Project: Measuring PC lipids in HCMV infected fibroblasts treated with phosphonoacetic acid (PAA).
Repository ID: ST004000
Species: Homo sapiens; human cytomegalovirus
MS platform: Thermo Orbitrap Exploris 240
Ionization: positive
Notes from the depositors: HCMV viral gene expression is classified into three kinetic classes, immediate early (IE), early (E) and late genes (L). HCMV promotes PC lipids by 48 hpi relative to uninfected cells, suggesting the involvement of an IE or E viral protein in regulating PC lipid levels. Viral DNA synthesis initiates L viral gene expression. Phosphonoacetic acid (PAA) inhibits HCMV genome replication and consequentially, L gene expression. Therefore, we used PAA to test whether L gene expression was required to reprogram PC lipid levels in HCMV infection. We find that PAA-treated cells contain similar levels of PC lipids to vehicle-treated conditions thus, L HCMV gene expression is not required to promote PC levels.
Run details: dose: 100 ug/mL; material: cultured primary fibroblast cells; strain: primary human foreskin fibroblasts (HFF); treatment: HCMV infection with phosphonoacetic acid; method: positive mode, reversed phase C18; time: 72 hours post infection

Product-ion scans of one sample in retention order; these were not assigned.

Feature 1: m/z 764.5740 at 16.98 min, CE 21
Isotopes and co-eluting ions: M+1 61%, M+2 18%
(102.128, 100); (103.131, 33); (614.879, 17); (497.344, 17); (288.817, 15); (319.241, 14); (413.981, 14); (366.281, 12)

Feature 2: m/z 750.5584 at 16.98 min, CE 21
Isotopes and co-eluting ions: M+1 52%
(88.112, 100); (750.558, 57); (663.453, 2); (607.391, 1)

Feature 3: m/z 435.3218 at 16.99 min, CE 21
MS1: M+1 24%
(435.325, 100); (149.050, 30); (171.125, 27); (357.261, 24)

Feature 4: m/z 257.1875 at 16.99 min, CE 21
(257.188, 100); (195.012, 3); (88.076, 2); (196.005, 1); (100.029, 1); (194.009, 1); (127.006, 1); (105.024, 1); (79.933, 1)

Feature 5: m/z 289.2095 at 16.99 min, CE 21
(88.112, 100); (146.089, 13); (62.922, 13); (54.003, 11)

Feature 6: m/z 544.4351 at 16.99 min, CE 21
(154.159, 100); (500.709, 85); (64.977, 81); (88.112, 78); (535.248, 73); (100.130, 70); (66.881, 69); (424.319, 67)

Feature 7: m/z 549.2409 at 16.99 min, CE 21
(202.066, 100); (472.151, 87); (249.780, 79); (381.220, 66); (73.902, 57)

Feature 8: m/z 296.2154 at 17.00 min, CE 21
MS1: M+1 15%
(296.215, 100); (207.186, 44); (125.107, 22); (141.088, 1); (128.043, 1)

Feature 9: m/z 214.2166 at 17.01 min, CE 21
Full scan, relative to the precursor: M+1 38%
(214.217, 100); (154.159, 35); (158.027, 3); (74.010, 1)

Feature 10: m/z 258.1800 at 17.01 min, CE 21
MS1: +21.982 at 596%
(258.179, 100); (196.004, 11)

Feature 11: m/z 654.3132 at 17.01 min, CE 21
(88.112, 100); (89.115, 26); (356.798, 20); (205.074, 20); (430.333, 19); (229.207, 19); (545.025, 19); (314.011, 18)

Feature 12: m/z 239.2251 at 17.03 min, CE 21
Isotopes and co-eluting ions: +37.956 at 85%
(102.128, 100); (146.882, 7); (52.919, 7); (59.916, 7); (128.057, 6)

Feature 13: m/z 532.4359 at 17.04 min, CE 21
(203.085, 100); (142.123, 73); (485.188, 20); (267.415, 19); (307.507, 19); (101.625, 18); (94.306, 18); (82.577, 18); (139.191, 18)

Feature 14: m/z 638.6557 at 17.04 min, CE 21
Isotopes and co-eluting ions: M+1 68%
(102.128, 100); (102.124, 22); (282.230, 14); (152.188, 14); (402.703, 13); (103.131, 13); (317.793, 12); (141.027, 12); (577.485, 12); (248.739, 12)

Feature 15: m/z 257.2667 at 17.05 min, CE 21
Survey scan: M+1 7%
(257.267, 100); (195.013, 4); (196.005, 2); (194.009, 1); (245.159, 1); (105.902, 1); (62.033, 1); (59.999, 1); (61.047, 1)

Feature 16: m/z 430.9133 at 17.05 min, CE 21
(158.964, 100); (430.915, 22); (64.977, 17); (60.081, 11); (82.970, 6); (52.021, 5); (172.796, 5); (107.099, 5); (365.696, 5); (92.046, 4); (311.709, 4); (50.079, 4)

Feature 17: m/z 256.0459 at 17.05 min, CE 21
(256.046, 100); (194.009, 53)

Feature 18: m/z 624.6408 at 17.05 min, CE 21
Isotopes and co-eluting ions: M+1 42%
(88.112, 100); (513.255, 37); (569.318, 27); (221.868, 20); (115.056, 19); (80.019, 19); (152.040, 18); (504.601, 18); (126.934, 18)

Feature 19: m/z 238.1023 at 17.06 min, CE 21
(102.128, 100); (131.086, 86); (132.089, 77); (206.194, 38); (222.078, 36); (62.906, 35)

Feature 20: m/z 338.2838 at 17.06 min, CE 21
(338.286, 100); (256.263, 90); (321.315, 14); (303.305, 9); (83.086, 8)

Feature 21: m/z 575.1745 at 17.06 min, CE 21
(547.305, 100); (106.021, 94); (384.040, 94); (92.939, 90)

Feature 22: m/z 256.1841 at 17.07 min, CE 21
(256.184, 100); (194.009, 4); (125.107, 1); (174.106, 1)

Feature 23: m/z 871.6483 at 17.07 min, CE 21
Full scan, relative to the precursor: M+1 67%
(209.201, 100); (702.883, 11); (268.842, 10); (108.972, 9); (174.215, 9); (773.215, 9)

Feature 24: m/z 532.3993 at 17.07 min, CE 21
(142.123, 100); (203.007, 28); (109.859, 26); (137.024, 25)

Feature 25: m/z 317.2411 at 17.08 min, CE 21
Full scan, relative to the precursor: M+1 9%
(102.128, 100); (181.572, 9); (56.642, 9); (137.919, 8); (96.493, 8); (183.665, 8)

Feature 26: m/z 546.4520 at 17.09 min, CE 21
(156.138, 100); (85.014, 36); (155.965, 35); (416.236, 33)

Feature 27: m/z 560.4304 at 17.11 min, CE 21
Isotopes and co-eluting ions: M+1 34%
(170.154, 100); (129.098, 56); (81.067, 53); (158.964, 46); (346.016, 45); (489.806, 43); (142.058, 42); (248.809, 41)

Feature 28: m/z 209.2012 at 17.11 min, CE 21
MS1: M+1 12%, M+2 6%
(209.201, 100); (149.023, 4); (167.034, 1)

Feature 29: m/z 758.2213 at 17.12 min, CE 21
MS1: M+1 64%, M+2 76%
(758.221, 100); (299.062, 30); (415.036, 16); (281.051, 15); (359.028, 14); (149.045, 14); (429.088, 13); (355.070, 11); (503.106, 11); (221.084, 7); (341.018, 5); (239.095, 5); (295.101, 4); (167.055, 4); (190.031, 3); (297.699, 3); (128.859, 3)

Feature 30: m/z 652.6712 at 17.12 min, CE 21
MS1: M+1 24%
(88.112, 100); (623.954, 15); (207.114, 15); (440.051, 14); (222.106, 13); (127.900, 13); (103.014, 11)

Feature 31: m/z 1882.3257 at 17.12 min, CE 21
(1045.666, 100); (431.581, 92); (495.453, 82); (662.478, 79)

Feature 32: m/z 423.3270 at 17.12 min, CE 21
(423.326, 100); (226.742, 6); (94.953, 6); (285.804, 6); (374.981, 6); (165.985, 5)

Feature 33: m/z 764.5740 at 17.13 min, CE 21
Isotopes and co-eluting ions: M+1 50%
(102.128, 100); (764.574, 36); (663.451, 1); (607.391, 1)

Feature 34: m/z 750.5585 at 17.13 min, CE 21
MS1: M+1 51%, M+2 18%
(88.112, 100); (750.558, 61); (663.453, 2); (607.390, 1)

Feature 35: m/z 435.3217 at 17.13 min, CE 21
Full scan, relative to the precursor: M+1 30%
(435.325, 100); (72.554, 31); (133.486, 26); (170.239, 24); (60.065, 24); (53.679, 24); (317.433, 23); (220.501, 23); (54.831, 23); (52.824, 23); (190.740, 22); (59.386, 22)

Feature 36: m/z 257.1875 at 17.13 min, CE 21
(257.187, 100); (195.013, 2); (81.931, 1); (196.005, 1); (184.982, 1); (131.015, 1); (62.044, 1)

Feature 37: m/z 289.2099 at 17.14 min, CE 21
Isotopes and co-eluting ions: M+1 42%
(88.112, 100); (190.149, 13); (64.062, 10); (267.068, 9); (84.994, 9)

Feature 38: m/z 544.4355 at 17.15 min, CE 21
(227.084, 100); (167.994, 65); (73.908, 49); (104.917, 47); (96.941, 44); (167.178, 43); (61.034, 43); (398.721, 43); (490.792, 43); (87.099, 42)

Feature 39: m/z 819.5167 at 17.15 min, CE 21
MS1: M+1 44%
(156.174, 100); (136.930, 84); (561.367, 77); (211.849, 72); (580.530, 67); (725.170, 66)

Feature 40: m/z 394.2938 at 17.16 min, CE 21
(209.117, 100); (150.027, 92); (149.024, 48); (161.895, 37); (71.086, 36); (177.154, 35); (201.022, 33); (266.872, 32)

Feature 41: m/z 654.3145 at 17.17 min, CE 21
(88.112, 100); (336.964, 18); (480.829, 17); (348.698, 16); (398.992, 16); (493.503, 16); (174.888, 16); (440.522, 16); (256.295, 16); (383.086, 15)

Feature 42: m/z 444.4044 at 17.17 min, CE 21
(115.583, 100); (374.254, 97); (141.783, 97); (101.203, 96); (93.985, 95); (61.554, 91); (157.509, 91); (51.861, 91); (83.807, 85); (58.622, 84)

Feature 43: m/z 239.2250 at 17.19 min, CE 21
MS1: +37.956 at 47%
(102.128, 100); (89.060, 11); (208.134, 6); (221.151, 6)

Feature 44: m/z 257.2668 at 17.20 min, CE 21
(257.267, 100); (195.013, 3); (196.005, 2); (88.960, 1); (62.887, 1); (107.954, 1); (171.197, 1)

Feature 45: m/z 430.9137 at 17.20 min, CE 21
(158.964, 100); (430.913, 18); (64.978, 15); (60.081, 10); (215.979, 5); (174.880, 4); (375.740, 4); (274.730, 4)

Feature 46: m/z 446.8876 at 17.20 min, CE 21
(167.034, 100); (174.938, 95); (353.259, 72); (385.083, 68); (88.880, 67); (68.096, 63); (330.279, 62); (93.993, 61); (209.899, 58); (74.005, 55); (86.911, 55); (118.118, 51)

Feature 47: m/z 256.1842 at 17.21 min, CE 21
(256.184, 100); (194.009, 4); (125.108, 1)

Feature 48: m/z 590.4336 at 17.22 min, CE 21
(102.128, 100); (590.430, 41); (426.256, 18)

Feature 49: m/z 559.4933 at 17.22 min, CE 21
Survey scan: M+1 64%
(517.448, 100); (497.550, 55); (112.076, 53); (94.117, 50); (273.752, 47); (147.971, 46); (125.855, 46); (246.986, 46); (392.047, 46); (442.288, 44); (322.185, 43); (159.184, 41)

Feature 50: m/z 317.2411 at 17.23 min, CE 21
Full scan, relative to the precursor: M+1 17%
(102.128, 100); (193.803, 9); (53.017, 8); (204.210, 8); (136.851, 8); (136.173, 8); (235.296, 7); (262.735, 7)

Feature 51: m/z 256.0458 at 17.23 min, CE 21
(256.046, 100); (194.009, 77); (125.107, 10)
